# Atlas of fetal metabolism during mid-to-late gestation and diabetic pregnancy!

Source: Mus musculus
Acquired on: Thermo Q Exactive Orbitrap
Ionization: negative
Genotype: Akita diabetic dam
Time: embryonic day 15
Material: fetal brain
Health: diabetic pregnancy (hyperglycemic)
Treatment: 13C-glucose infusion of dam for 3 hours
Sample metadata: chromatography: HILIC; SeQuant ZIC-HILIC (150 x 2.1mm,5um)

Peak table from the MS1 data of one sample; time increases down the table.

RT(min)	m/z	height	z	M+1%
5.50	326.9828	1.7e4	-	-
5.50	298.0225	1.4e4	-	-
5.55	152.9942	2.6e5	-	-
5.55	191.0478	1.1e5	-	-
5.55	435.0875	1.0e5	1	20
5.55	376.1169	8.6e4	-	-
5.55	190.9921	7.4e4	-	-
5.55	371.9730	6.3e4	-	-
5.55	343.0518	3.5e4	-	-
5.55	465.0871	3.0e4	-	-
5.55	264.0592	2.7e4	-	-
5.55	317.0977	2.2e4	-	-
5.55	166.9559	1.9e4	-	-
5.55	158.0274	1.8e4	-	-
5.55	480.1383	1.7e4	-	-
5.55	156.1014	1.6e4	-	-
5.55	77.0130	1.5e4	-	-
5.61	433.1211	6.2e4	-	-
5.61	265.0432	5.5e4	-	-
5.61	148.0613	5.4e4	-	-
5.61	412.1081	2.9e4	-	-
5.61	336.1190	2.1e4	-	-
5.61	94.9822	1.8e4	-	-
5.61	116.0870	1.7e4	-	-
5.61	280.1037	1.7e4	-	-
5.61	450.9466	1.7e4	-	-
5.61	308.0979	1.6e4	-	-
5.61	361.1489	1.5e4	-	-
5.66	182.9901	1.1e5	-	-
5.66	116.9269	8.0e4	-	-
5.66	194.9045	7.7e4	-	-
5.66	116.0837	7.7e4	-	-
5.66	150.0406	5.4e4	-	-
5.66	171.0761	5.4e4	-	-
5.66	122.9659	5.2e4	-	-
5.66	302.1346	5.0e4	-	-
5.66	364.9835	4.4e4	-	-
5.66	184.9875	4.1e4	-	-
5.66	382.0611	2.7e4	-	-
5.66	454.1482	2.5e4	-	-
5.66	455.0955	2.3e4	-	-
5.66	345.0211	2.1e4	-	-
5.66	327.0434	2.0e4	-	-
5.66	152.0338	2.0e4	-	-
5.66	166.0603	1.9e4	-	-
5.66	80.0102	1.7e4	-	-
5.66	243.0742	1.6e4	-	-
5.66	140.9766	1.6e4	-	-
5.66	230.9851	1.6e4	-	-
5.66	160.9478	1.5e4	-	-
5.71	168.0764	2.8e5	1	8
5.71	233.0768	1.1e5	1	14
5.71	784.1470	9.8e4	1	38
5.71	206.0454	8.8e4	1	18
5.71	116.0607	8.5e4	-	-
5.71	250.0356	7.4e4	-	-
5.71	184.9666	5.4e4	-	-
5.71	143.0446	5.2e4	-	-
5.71	276.9306	4.5e4	-	-
5.71	298.9124	3.3e4	-	-
5.71	166.0764	2.9e4	-	-
5.71	192.0866	2.6e4	-	-
5.71	188.9380	2.3e4	-	-
5.71	208.0689	2.1e4	-	-
5.71	215.0461	1.9e4	-	-
5.71	210.9851	1.9e4	-	-
5.71	166.0456	1.7e4	-	-
5.71	157.0602	1.5e4	-	-
5.77	105.0178	1.8e5	-	-
5.77	149.0439	1.7e5	-	-
5.77	258.9199	5.4e4	-	-
5.77	190.9867	4.8e4	-	-
5.77	114.0669	4.6e4	-	-
5.77	391.5699	4.5e4	-	-
5.77	232.9234	3.8e4	-	-
5.77	240.0534	2.8e4	-	-
5.77	342.0415	2.6e4	-	-
5.77	94.9551	2.5e4	-	-
5.77	174.9533	2.4e4	-	-
5.77	134.9715	2.3e4	-	-
5.77	377.1409	2.3e4	-	-
5.77	371.0815	2.1e4	-	-
5.77	108.0278	2.1e4	-	-
5.77	194.9387	1.9e4	-	-
5.77	417.0773	1.8e4	-	-
5.77	220.9351	1.7e4	-	-
5.77	433.0720	1.7e4	-	-
5.77	194.9897	1.6e4	-	-
5.77	206.0655	1.5e4	-	-
5.82	140.9847	9.9e4	-	-
5.82	165.0753	4.1e4	-	-
5.82	114.0495	3.8e4	-	-
5.82	215.0914	2.6e4	-	-
5.82	296.0724	2.4e4	-	-
5.82	166.0309	2.2e4	-	-
5.82	127.9974	2.2e4	-	-
5.82	343.0621	1.7e4	-	-
5.82	262.1438	1.4e4	-	-
5.87	254.0329	1.9e5	-	-
5.87	293.9962	1.3e5	-	-
5.87	114.0411	1.1e5	-	-
5.87	236.0037	1.1e5	-	-
5.87	114.0699	7.8e4	-	-
5.87	182.9953	6.3e4	-	-
5.87	145.0603	5.1e4	-	-
5.87	154.9457	4.8e4	-	-
5.87	177.0392	3.8e4	-	-
5.87	205.0814	3.3e4	-	-
5.87	173.9562	3.2e4	-	-
5.87	342.1325	2.9e4	-	-
5.87	313.0030	2.9e4	-	-
5.87	323.0717	2.7e4	-	-
5.87	360.1040	2.2e4	-	-
5.87	179.0336	2.2e4	-	-
5.87	208.9335	2.1e4	-	-
5.87	296.9890	2.1e4	-	-
5.87	201.0865	1.9e4	-	-
5.87	411.0880	1.9e4	-	-
5.87	112.0388	1.8e4	-	-
5.87	310.1286	1.7e4	-	-
5.92	170.9954	2.2e5	-	-
5.92	131.0446	2.2e5	-	-
5.92	88.0388	1.9e5	-	-
5.92	226.0378	1.8e5	-	-
5.92	187.1073	1.2e5	-	-
5.92	212.0220	9.1e4	-	-
5.92	222.0428	8.7e4	1	22
5.92	365.0347	8.6e4	-	-
5.92	184.0600	7.3e4	-	-
5.92	114.0503	6.9e4	-	-
5.92	166.0164	6.4e4	-	-
5.92	305.0616	6.2e4	-	-
5.92	429.1495	5.8e4	-	-
5.92	128.0086	5.7e4	-	-
5.92	114.0232	5.4e4	-	-
5.92	390.9799	4.6e4	-	-
5.92	135.0215	4.1e4	-	-
5.92	305.0103	4.0e4	-	-
5.92	196.0274	3.4e4	-	-
5.92	312.1189	3.4e4	-	-
5.92	235.9524	3.4e4	-	-
5.92	306.0828	3.3e4	-	-
5.92	114.0383	3.0e4	-	-
5.92	138.0214	2.7e4	-	-
5.92	232.0638	2.6e4	-	-
5.92	292.0464	2.6e4	-	-
5.92	180.0376	2.5e4	-	-
5.92	362.9682	2.2e4	-	-
5.92	170.0809	2.1e4	-	-
5.92	288.0714	1.9e4	-	-
5.92	244.1179	1.7e4	-	-
5.92	112.0106	1.6e4	-	-
5.92	481.1512	1.6e4	-	-
5.92	189.1141	1.5e4	-	-
5.98	354.0304	2.4e5	1	12
5.98	372.0921	1.9e5	1	17
5.98	117.0645	1.9e5	-	-
5.98	252.1079	1.2e5	-	-
5.98	354.0817	9.7e4	1	20
5.98	242.0399	8.6e4	-	-
5.98	118.0678	7.8e4	-	-
5.98	229.0469	7.7e4	-	-
5.98	405.1027	7.3e4	-	-
5.98	413.1348	6.7e4	-	-
5.98	594.2080	6.5e4	-	-
5.98	399.0950	5.3e4	-	-
5.98	369.0973	4.9e4	-	-
5.98	361.1391	4.8e4	-	-
5.98	336.8972	4.5e4	-	-
5.98	317.1106	4.3e4	-	-
5.98	218.0212	4.1e4	-	-
5.98	253.0303	4.1e4	-	-
5.98	282.0833	3.9e4	-	-
5.98	115.0514	3.5e4	-	-
5.98	371.1081	3.0e4	-	-
5.98	163.0385	2.7e4	-	-
5.98	277.0853	2.7e4	-	-
5.98	223.0711	2.7e4	-	-
5.98	421.0764	2.3e4	-	-
5.98	172.0452	2.3e4	-	-
5.98	377.1549	2.3e4	-	-
5.98	281.0504	2.0e4	-	-
5.98	406.9005	1.9e4	-	-
5.98	220.1457	1.8e4	-	-
5.98	210.0426	1.5e4	-	-
6.04	334.9902	2.6e5	1	16
6.04	239.0025	1.7e5	-	-
6.04	308.9940	1.5e5	-	-
6.04	316.9795	1.3e5	-	-
6.04	132.0287	1.2e5	-	-
6.04	135.0692	1.2e5	-	-
6.04	167.0117	6.6e4	-	-
6.04	333.9938	6.1e4	-	-
6.04	135.0094	6.0e4	-	-
6.04	135.0326	6.0e4	-	-
6.04	238.0061	4.7e4	-	-
6.04	220.0814	4.2e4	-	-
6.04	333.0110	3.9e4	-	-
6.04	152.5331	3.4e4	-	-
6.04	114.0181	3.1e4	-	-
